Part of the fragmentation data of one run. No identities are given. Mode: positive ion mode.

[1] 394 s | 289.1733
64.9720   3, 80.9540   4, 87.9560   5, 90.9731   100, 99.0240   3, 104.9360   5, 148.0570   14, 162.9530   3, 166.0081   8, 168.9371   3, 220.8740   16, 228.9870   4, 231.0390   3, 271.1130   3

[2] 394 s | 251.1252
56.9781   9, 58.9431   100, 80.9650   9, 83.0340   3, 84.0201   3, 88.9680   2, 95.1060   13, 97.0481   3, 98.9800   23, 102.1310   5, 104.9550   4, 109.1061   3, 119.9900   10, 121.0770   4, 123.0590   6, 124.9301   3, 131.0171   3, 134.9720   19, 139.0710   3, 142.0161   3, 145.1420   3, 148.9771   25, 152.9801   6, 160.8761   3, 163.1290   4, 174.9610   4, 177.1440   3, 182.9450   4, 187.1670   3, 191.0621   17, 192.7960   3, 193.2210   7, 195.0430   3, 205.0291   5, 223.0251   4, 233.1631   12

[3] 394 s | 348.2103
56.9590   3, 64.9701   3, 80.8811   3, 82.9280   12, 84.0740   6, 90.9690   8, 105.0140   6, 123.1220   4, 128.0310   4, 132.9651   2, 145.0030   12, 146.9821   10, 149.0660   5, 162.9401   3, 167.0811   2, 168.9350   2, 172.9710   3, 177.0910   2, 184.1340   76, 185.1250   100, 191.1520   3, 213.0940   12, 214.9861   3, 220.9160   5, 228.8531   4, 231.0500   2, 232.9540   4, 234.9810   3, 242.8940   3, 249.2270   5, 250.2570   2, 271.0140   5, 280.7730   3, 281.2200   2, 288.9520   5, 291.1411   4

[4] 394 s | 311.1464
56.9581   7, 64.9751   5, 69.0221   3, 70.9930   5, 73.0110   21, 80.9210   9, 83.0081   5, 89.0470   3, 91.0421   25, 105.0650   2, 106.9450   9, 123.0311   6, 135.0350   14, 140.8460   3, 149.0460   3, 161.0520   2, 175.0220   38, 181.1820   5, 184.9380   8, 215.0790   2, 221.0831   84, 222.9620   5, 225.0300   46, 226.9960   7, 231.0000   12, 232.9641   3, 236.9811   3, 239.1060   100, 242.9151   34, 251.0060   4, 253.0490   8, 271.1140   2, 282.8670   4, 292.9640   4, 293.2780   3, 311.1430   54

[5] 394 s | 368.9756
73.0300   5, 80.9611   8, 91.0210   21, 96.8791   16, 104.9940   30, 106.9740   3, 135.0250   6, 149.0280   95, 158.8840   3, 164.9460   4, 167.0141   87, 167.8280   4, 169.1561   3, 170.9920   3, 172.9231   8, 174.9720   6, 184.9640   6, 202.1690   3, 225.0380   8, 231.0450   3, 232.9720   24, 240.9581   13, 242.9140   10, 248.8410   4, 251.0910   3, 272.9460   3, 281.0790   20, 282.9520   7, 288.9340   3, 299.0930   100, 300.9540   25, 308.9980   3, 310.8790   5, 323.1190   2, 327.0760   22, 350.9680   4

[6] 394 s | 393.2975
61.9620   13, 80.9790   41, 84.0920   35, 101.9950   70, 115.0091   24, 143.1220   100, 145.0170   19, 159.0790   33, 163.8861   14, 164.8950   46, 184.0501   53, 191.0780   32, 193.8430   18, 200.1160   21, 202.0630   53, 206.0310   14, 210.1681   32, 213.9240   16, 215.0961   19, 216.1620   62, 227.1590   20, 235.1550   12, 245.1731   13, 246.1540   46, 247.8950   12, 249.9990   17, 259.8800   22, 265.1090   16, 276.7160   18, 287.0260   16, 289.0750   12, 302.2160   20, 327.1960   30, 336.1871   27, 340.9370   17, 376.1591   14

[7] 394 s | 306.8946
56.9241   4, 59.0210   23, 64.9160   4, 80.9650   8, 82.9740   2, 90.9990   48, 102.1090   3, 105.0331   100, 120.1271   2, 123.0880   5, 135.0320   14, 158.8581   2, 172.9260   21, 182.9621   3, 191.0650   14, 194.9190   2, 222.8360   7, 230.9411   4, 240.8340   33, 248.9980   6, 251.1601   4, 258.7861   6, 290.9940   2

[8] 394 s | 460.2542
81.1141   5, 102.0891   21, 115.0810   3, 120.0210   2, 123.1411   39, 144.9971   4, 149.0540   4, 159.0291   16, 166.9120   3, 176.0260   7, 189.0480   5, 206.1620   4, 216.1440   100, 221.0960   3, 222.0840   3, 224.9560   4, 226.0381   5, 239.0060   3, 240.0940   5, 242.0461   5, 246.1120   79, 255.9431   2, 272.2001   4, 300.1320   5, 320.1570   10, 328.2080   4, 360.1331   37

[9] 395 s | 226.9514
54.9790   58, 56.0070   20, 56.9581   7, 59.9720   7, 68.9650   5, 70.0251   3, 73.0100   15, 74.0730   7, 83.0141   24, 84.0250   29, 86.0230   3, 86.9670   9, 88.0821   7, 91.0400   100, 91.9270   29, 92.9720   3, 95.1040   6, 98.1121   3, 98.9880   7, 102.0110   4, 110.1190   5, 113.1150   3, 119.9190   3, 128.0570   5, 144.9570   10, 146.1291   4, 150.0441   4, 159.8460   4, 160.1810   2, 168.0080   5, 168.9010   4, 170.1761   2, 171.1440   4, 200.0630   19, 209.9011   6, 210.2551   3

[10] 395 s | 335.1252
64.8830   14, 80.9920   39, 85.0751   15, 90.9250   22, 95.0141   10, 96.9501   15, 101.1340   21, 102.0591   22, 115.0020   11, 123.1291   53, 124.9620   17, 134.9550   13, 142.9980   13, 149.0211   10, 155.9440   9, 159.0251   13, 161.9610   22, 164.0971   11, 182.0681   24, 184.2091   14, 194.9150   16, 199.9630   100, 202.1100   13, 210.0310   87, 212.9350   16, 218.0851   14, 220.1220   16, 239.8320   10, 254.7590   10, 268.0650   21, 276.0650   19, 285.8831   22, 291.8600   10, 293.9520   14, 307.8690   11, 318.2070   14

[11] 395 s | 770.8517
90.9120   10, 158.8200   6, 159.1320   7, 191.0630   2, 217.0220   4, 226.9780   100, 294.8330   8, 304.9490   3, 322.9660   3, 362.8491   19, 363.2601   3, 382.7180   2, 404.7750   2, 430.8230   12, 438.9260   2, 440.9361   3, 458.7251   2, 460.7430   3, 478.9101   2, 498.8461   2, 508.8560   3, 588.7921   3, 608.7291   2, 730.0640   3

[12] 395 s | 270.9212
56.9551   2, 57.9171   2, 80.9800   8, 82.9550   6, 90.9771   5, 104.9830   42, 117.0130   8, 123.0181   6, 135.0170   100, 142.9720   3, 144.9391   4, 164.9600   5, 197.0130   2, 203.1140   10, 212.8500   2, 220.8380   4, 228.9490   2, 243.0610   5

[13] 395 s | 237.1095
57.0380   19, 58.9990   43, 69.0300   12, 81.0140   27, 83.0220   8, 89.0480   13, 90.9690   100, 95.0510   29, 97.0841   12, 105.1060   16, 109.0040   25, 110.9741   21, 121.0960   16, 125.1040   8, 131.1080   9, 133.0791   22, 135.0361   21, 137.1340   8, 145.0830   11, 145.9390   16, 149.0680   22, 159.0361   15, 161.1270   25, 162.9290   11, 164.9400   19, 169.0150   10, 176.9431   10, 178.9200   14, 180.0340   8, 181.0980   18, 191.1190   21, 194.8990   12, 201.0121   8, 208.9050   11, 219.1000   42, 220.0520   12

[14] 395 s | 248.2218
54.9971   3, 56.9550   13, 59.0030   3, 68.9680   5, 70.0150   5, 84.0830   3, 88.0781   16, 106.0981   100, 110.9500   2, 119.9510   3, 142.8911   3, 144.9540   2, 159.8820   2, 173.9530   3, 188.0421   2, 190.7770   4, 192.1680   2, 202.1950   3, 203.9991   5, 220.0251   3, 221.9730   4, 230.0811   4

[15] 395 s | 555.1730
91.0150   32, 104.9780   23, 140.1560   15, 158.9570   18, 166.1610   15, 172.9880   17, 215.0720   14, 216.2301   20, 216.9371   82, 225.0160   12, 227.0090   43, 230.9110   93, 232.9560   15, 240.8840   100, 252.7150   19, 253.1181   22, 283.0041   33, 288.8050   11, 292.9630   22, 298.3290   35, 298.9460   36, 301.2030   22, 320.9760   17, 341.0831   11, 350.7730   36, 358.8130   13, 360.8340   16, 367.0161   54, 368.9460   11, 389.0661   11, 419.0030   46, 423.3040   17, 434.6761   25, 436.6581   11, 437.0560   14, 537.2791   14

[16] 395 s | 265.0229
56.9930   10, 57.8951   5, 58.9430   9, 62.0391   8, 67.0861   6, 80.8970   100, 84.9680   8, 91.0240   5, 98.9660   27, 102.1340   37, 103.1220   6, 117.0421   13, 123.1051   27, 128.9521   27, 135.0350   20, 143.0921   10, 144.9960   41, 145.9590   5, 149.0040   7, 158.9370   30, 163.0250   11, 177.0760   16, 184.0851   20, 189.0960   6, 193.1751   7, 196.9980   8, 202.0750   19, 204.9450   5, 205.2460   5, 207.0380   12, 215.0280   11, 219.0630   9, 222.0290   5, 223.0401   8, 246.0060   7, 247.0170   6

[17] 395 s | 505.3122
81.0081   13, 90.8840   12, 102.0900   100, 107.9950   12, 123.0910   26, 128.1411   12, 158.9950   11, 174.9750   12, 184.2140   18, 202.0990   10, 215.9950   16, 227.0460   9, 233.0210   17, 238.9240   7, 241.1110   9, 257.1871   11, 271.0980   7, 273.9391   9, 284.8670   8, 299.0170   9, 300.0370   10, 301.2650   54, 302.1281   20, 328.2771   8, 329.0280   12, 347.0180   8, 358.3361   11, 361.0051   11, 364.9321   10, 369.1611   10, 402.2780   8, 405.2840   73, 428.4720   7, 458.2950   9, 469.2020   17, 487.2200   10

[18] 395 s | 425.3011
57.9480   46, 71.0310   11, 80.9810   24, 84.0001   16, 90.9800   15, 99.0840   25, 102.0770   30, 105.0301   9, 133.0770   10, 134.9921   9, 140.0271   42, 163.1600   8, 167.9090   10, 176.9080   14, 184.1041   13, 191.0631   13, 202.0901   12, 203.0441   17, 220.9591   39, 230.9800   11, 258.0410   12, 271.0380   9, 289.0521   100, 299.1030   15, 302.3491   9, 304.9431   9, 308.2590   9, 318.9321   10, 323.0920   9, 335.3040   9, 337.1681   9, 357.0790   26, 365.3200   11, 367.2310   17, 385.2740   21, 407.1210   8

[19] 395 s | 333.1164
64.9300   5, 80.9901   100, 82.9290   8, 90.9821   28, 98.9470   9, 123.0871   15, 128.9540   28, 134.9590   50, 138.9030   4, 143.0891   9, 144.9021   5, 148.9570   7, 158.9510   8, 166.9261   17, 176.9660   4, 188.9361   16, 189.9370   4, 196.9420   24, 202.0060   8, 206.8820   8, 208.9541   6, 215.0181   9, 215.7850   4, 216.0990   12, 218.9500   7, 236.9740   8, 245.0700   4, 246.8580   5, 264.9100   17, 268.8111   6, 272.9900   9, 275.0140   11, 282.9180   5, 286.9600   6, 305.0380   10, 314.9400   5

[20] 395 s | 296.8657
55.0120   13, 62.9840   5, 64.9440   9, 73.0161   25, 75.0121   9, 78.9441   7, 80.9270   53, 82.9370   11, 89.0161   9, 90.9790   91, 91.9830   6, 93.0790   14, 98.9310   7, 125.0020   6, 132.9771   5, 139.0870   5, 158.8930   11, 160.9460   60, 171.0230   21, 177.1051   4, 184.8770   5, 193.0060   5, 209.1040   11, 223.1040   5, 225.0280   34, 226.0650   17, 226.9921   100, 229.0780   29, 237.1481   7, 238.9230   8, 250.9830   5, 266.9400   6, 268.9951   8, 278.9781   9, 281.0250   18, 282.9901   22

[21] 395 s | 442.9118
72.9630   9, 80.9370   22, 83.0151   12, 91.0291   70, 102.0301   21, 123.0900   21, 124.1510   11, 143.0580   8, 148.9550   18, 158.9740   36, 166.9320   14, 170.9111   83, 191.0470   34, 193.1540   8, 202.2200   9, 216.0640   11, 221.0170   58, 227.0060   15, 229.0530   10, 239.0161   100, 242.9940   8, 249.0230   61, 268.9460   8, 270.9430   8, 281.0620   9, 285.0400   18, 299.0190   29, 306.6870   11, 307.1520   18, 316.8720   10, 324.8921   12, 335.7021   18, 354.9561   12, 374.9221   21, 384.8651   14, 392.8540   9

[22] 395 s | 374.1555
73.0130   6, 81.0841   2, 91.0260   13, 91.9391   2, 109.0330   2, 134.9440   3, 136.0461   2, 147.9050   7, 160.0220   5, 164.0541   3, 169.9650   6, 176.1151   77, 184.1370   4, 194.0580   2, 200.0470   2, 213.2141   5, 216.1431   3, 218.0150   2, 220.7850   2, 232.9221   2, 237.9911   4, 247.9651   3, 255.9900   2, 274.1140   4, 286.0041   4, 286.9501   3, 287.9471   10, 305.7551   2, 314.2071   3, 327.9920   2, 355.8950   3, 356.3701   2, 358.0000   4, 374.1530   100

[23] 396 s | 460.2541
81.0230   16, 91.0580   17, 102.0940   32, 103.0280   10, 123.0711   66, 124.1510   20, 140.1470   11, 144.9830   11, 148.9401   22, 158.9630   16, 160.0110   13, 167.0970   13, 184.1500   9, 185.1171   11, 188.9890   25, 197.0421   10, 216.1700   100, 217.1750   97, 222.9870   9, 224.9810   13, 227.0640   36, 239.0780   14, 240.1981   10, 241.0531   11, 246.0900   67, 247.0641   71, 255.1320   14, 256.9940   33, 299.1370   17, 301.0600   26, 320.2750   13, 324.9310   15, 325.3930   9, 329.1770   18, 361.1340   64, 393.2660   13

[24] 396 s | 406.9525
80.8980   12, 82.9061   13, 91.0180   14, 99.0590   3, 102.0191   2, 104.9240   3, 123.0960   4, 134.1051   2, 135.0350   100, 143.0850   4, 144.8980   9, 158.8850   6, 162.9330   3, 202.1241   4, 203.0360   13, 210.8510   4, 213.0740   5, 218.8331   5, 220.8880   10, 227.1000   3, 230.9100   4, 242.8821   4, 270.9661   35, 278.6960   3, 279.0370   3, 281.0460   5, 288.9840   9, 290.9800   3, 292.8191   14, 302.8520   6, 310.9820   6, 338.6650   7, 339.1820   6, 348.8700   3, 356.6720   3, 357.0201   3

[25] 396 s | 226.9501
54.9860   3, 69.0400   12, 80.9901   3, 83.0980   2, 88.0970   8, 90.9350   7, 92.9871   3, 100.1001   100, 107.9960   3, 114.1320   13, 115.0810   6, 142.0721   3, 150.9950   3

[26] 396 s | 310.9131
56.8890   3, 62.9161   5, 64.9920   9, 73.0170   21, 80.9620   15, 83.0081   7, 90.9430   34, 106.9680   20, 123.0150   10, 135.0411   26, 140.9071   5, 162.8360   4, 164.1710   4, 165.0830   5, 170.0030   7, 174.9771   68, 184.9001   20, 190.9580   9, 202.0581   4, 214.8410   6, 217.1630   5, 221.0341   83, 223.1531   9, 224.9931   45, 227.0950   6, 231.0170   20, 237.0081   4, 239.1190   100, 243.0600   34, 251.0500   4, 252.7800   4, 253.1080   11, 269.1311   4, 270.8880   5, 282.7350   4, 293.0851   3

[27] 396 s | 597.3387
90.9080   8, 101.9760   4, 123.1161   28, 137.9970   8, 158.8310   5, 159.1640   3, 166.1120   3, 167.0280   2, 176.0110   9, 182.0450   26, 184.1250   3, 191.1501   3, 201.9821   2, 216.1821   100, 216.8250   3, 217.1790   2, 218.9230   3, 227.0301   3, 242.0920   4, 255.0340   3, 298.1611   8, 298.7831   3, 299.1731   7, 343.1241   3, 383.2220   90, 397.1260   3, 409.2331   3, 416.1071   3, 442.1351   2, 443.0831   3, 461.2421   3, 465.1890   3, 478.8570   2, 529.6060   4, 535.1640   3, 579.9551   4

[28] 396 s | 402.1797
73.0311   9, 80.9110   26, 82.9210   10, 90.9580   16, 99.0441   100, 100.0380   38, 123.0431   18, 141.0040   9, 148.9570   15, 159.0721   7, 167.0900   7, 171.0671   16, 184.9680   10, 197.0251   11, 198.9200   11, 203.0920   7, 209.0120   10, 210.9980   10, 216.9491   9, 221.0240   20, 221.9870   17, 225.0280   34, 225.9841   31, 239.0840   18, 240.0551   27, 255.0811   15, 267.0030   20, 271.0970   12, 287.0341   8, 295.1430   8, 296.0620   26, 299.0160   7, 300.1620   8, 314.1841   15, 334.6880   8, 335.1140   10

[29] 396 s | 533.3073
72.9740   8, 80.8981   10, 90.9311   20, 102.1040   100, 123.1040   17, 135.0110   16, 148.9540   18, 166.9450   28, 184.1250   10, 202.0770   6, 203.0300   9, 216.2490   6, 216.8730   17, 221.1001   68, 225.0400   49, 226.8720   16, 227.2000   19, 239.0421   73, 260.9680   9, 270.9620   5, 284.8370   8, 285.1650   6, 295.0730   13, 299.0740   40, 302.0710   6, 313.0021   5, 328.8130   8, 329.1340   14, 355.0010   8, 369.0700   9, 393.2130   5, 397.1420   11, 433.2160   9, 465.1470   6, 473.0731   5, 486.4580   8

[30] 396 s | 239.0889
55.0400   25, 56.9980   14, 57.9411   11, 58.9140   19, 71.9100   17, 73.0320   32, 89.0760   31, 90.9230   80, 92.0240   18, 98.9820   77, 108.0850   30, 114.0010   18, 117.0260   64, 126.0921   27, 130.0470   12, 131.0290   28, 133.0391   24, 140.9420   48, 155.9380   52, 158.0210   70, 162.9460   12, 167.9560   40, 168.8810   22, 169.1830   23, 170.1091   12, 173.8500   11, 179.0161   14, 180.0281   12, 184.0451   25, 194.0391   17, 196.0350   12, 203.9680   12, 212.1000   12, 214.0331   40, 221.9450   100, 223.0810   16

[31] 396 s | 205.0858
44.9110   2, 56.9500   2, 66.9620   3, 73.0080   4, 80.8951   100, 89.0270   3, 91.0360   5, 95.0650   4, 101.0210   2, 105.0021   5, 119.1360   3, 120.9490   2, 122.9881   4, 125.0830   4, 133.1100   6, 137.0050   3, 147.0610   9, 148.9580   6, 151.1051   2, 161.1061   4, 163.0390   6, 164.0090   18, 165.0140   3, 179.1331   3, 189.0880   10, 192.0330   3

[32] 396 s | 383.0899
80.9370   10, 82.9410   5, 90.9780   3, 104.8990   3, 120.9800   4, 126.1370   6, 128.9001   3, 135.0640   20, 140.8560   3, 156.9581   4, 188.9520   11, 198.8461   2, 203.0251   100, 207.0800   2, 208.9111   4, 216.0070   11, 216.9750   3, 231.0240   4, 241.9151   24, 245.0420   3, 246.9511   13, 256.8810   7, 259.9830   7, 268.8830   4, 278.8620   2, 287.0140   3, 306.9351   2, 314.8291   7, 315.2491   8, 322.8871   5, 324.9370   11, 326.9780   3, 332.8661   3, 337.0680   2, 342.8091   12, 365.3340   3

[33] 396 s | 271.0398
54.9570   2, 56.9841   3, 58.0201   2, 62.9371   2, 71.0270   2, 80.9660   9, 82.9041   4, 90.9550   6, 101.9790   2, 104.9740   38, 116.9740   9, 123.1050   7, 134.9841   100, 142.0180   2, 143.0150   2, 145.0360   6, 164.9240   4, 170.9751   3, 197.1320   2, 202.0051   5, 202.9010   6, 203.2371   4, 212.9210   3, 221.0871   3, 224.9850   3, 228.9330   3, 242.9210   7

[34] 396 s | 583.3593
81.0010   7, 84.0460   4, 86.0730   15, 91.1180   3, 115.0340   2, 123.1000   40, 138.1341   3, 159.1190   3, 166.0170   4, 168.1741   17, 175.9990   3, 202.1170   7, 216.0190   98, 226.8311   3, 242.0731   5, 283.9951   4, 285.7830   2, 298.1060   15, 325.7110   3, 329.1210   3, 369.1530   100, 369.9101   3, 375.9531   3, 377.9380   2, 385.3401   2, 395.2580   3, 432.7880   3, 445.1390   4, 449.2791   3, 451.4020   3, 459.2750   2, 476.3600   3, 483.1131   3, 484.8840   3, 485.2020   2, 547.1551   2

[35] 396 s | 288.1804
55.9810   7, 56.9070   4, 57.9560   9, 68.9550   5, 70.9470   4, 71.9800   10, 73.9761   100, 80.9310   13, 82.9341   22, 84.9611   7, 86.9520   6, 100.0791   17, 107.1150   5, 107.9341   4, 111.1410   5, 118.9630   4, 123.1320   17, 134.9241   6, 144.0861   10, 147.0461   34, 156.1100   14, 161.9900   27, 165.0980   16, 166.8850   5, 169.0590   5, 169.9490   4, 173.9071   4, 176.0470   6, 198.1451   4, 205.9841   5, 216.0190   5, 220.0390   9, 229.9740   6, 244.0750   7, 269.9971   13, 271.9801   5

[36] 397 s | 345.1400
80.9611   100, 82.9621   28, 84.1131   7, 90.9041   72, 102.0891   68, 103.0800   33, 105.0460   9, 108.0351   13, 123.1220   16, 124.0841   20, 143.0051   37, 144.9971   8, 145.9710   6, 148.9180   8, 158.9460   20, 160.8470   8, 177.1390   5, 185.0710   5, 188.9581   5, 202.1660   8, 206.0640   10, 207.0710   9, 210.9790   17, 220.9400   23, 224.0220   18, 226.9530   6, 231.0860   7, 246.1680   25, 247.1680   42, 278.8510   33, 286.7770   7, 287.1380   6, 288.7900   17, 289.2570   5, 305.1830   5, 329.0830   5

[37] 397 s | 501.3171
80.8970   6, 102.0861   100, 118.0541   7, 123.0520   17, 142.0601   10, 143.0780   10, 158.0260   13, 161.0241   6, 184.0950   19, 200.1560   52, 202.1980   10, 203.0840   11, 216.0990   10, 217.1461   7, 226.2530   5, 226.9110   6, 228.9411   5, 241.2850   8, 249.1911   5, 257.1170   39, 302.1931   12, 312.2061   8, 315.2440   7, 320.9340   8, 329.1960   6, 342.8481   5, 356.0660   15, 356.4401   12, 368.1600   6, 387.0910   7, 401.2400   31, 415.2321   12, 433.0691   8, 440.4120   7, 441.2790   6, 471.3370   49

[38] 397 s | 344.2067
58.9500   2, 80.9600   7, 83.0670   2, 86.9630   3, 89.0570   5, 90.9471   4, 94.9330   2, 101.0460   2, 102.1020   7, 103.1210   2, 104.1040   2, 123.1320   19, 130.1290   2, 133.0110   4, 143.0680   3, 144.1151   26, 149.9780   5, 158.9540   6, 164.0650   11, 191.0230   2, 193.1350   2, 202.1470   9, 202.9680   100, 203.8911   4, 216.0890   5, 218.1570   3, 220.1720   4, 220.9810   9, 222.1161   3, 226.1471   2, 244.1200   5, 246.1330   3, 255.8860   2, 325.9620   3, 326.9320   4

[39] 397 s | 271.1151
57.0160   4, 81.0630   9, 82.9180   5, 88.0960   3, 90.9821   6, 95.0230   2, 99.0380   2, 101.0240   2, 102.1171   3, 105.0031   38, 117.0281   6, 123.0910   6, 135.0381   100, 142.0180   2, 144.9510   4, 164.8520   3, 196.9720   2, 202.0790   4, 202.9860   9, 212.8551   2, 213.1710   2, 220.8881   6, 228.9980   3, 242.8890   7

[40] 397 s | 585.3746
89.0740   3, 90.9220   5, 102.0441   71, 123.0200   24, 128.1071   4, 132.9950   3, 134.8681   4, 140.1350   4, 166.0550   9, 184.1140   54, 202.0830   75, 216.1140   9, 228.0910   5, 244.9880   4, 283.7640   5, 284.1320   100, 296.0490   4, 302.2020   21, 324.1210   4, 328.2670   14, 345.1470   3, 369.2610   4, 370.1521   4, 371.0961   4, 385.1771   39, 385.7101   5, 402.3190   15, 411.1780   7, 423.3990   8, 445.4111   12, 449.1450   8, 449.4930   16, 467.3340   26, 469.0981   3, 485.2740   36, 537.3550   4

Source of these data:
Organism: Homo sapiens
MS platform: Orbitrap Eclipse
Preparation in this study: NIST SRM 1950 plasma lipid extract, capillary nanoLC, nanoelectrospray, Orbitrap Eclipse; data-dependent MS/MS acquired in Orbitrap or linear ion trap.
Run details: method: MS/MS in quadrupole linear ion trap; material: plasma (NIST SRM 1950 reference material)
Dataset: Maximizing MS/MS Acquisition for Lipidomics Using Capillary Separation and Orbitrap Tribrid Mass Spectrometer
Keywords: lipidomics, nanoLC, tribrid instrument
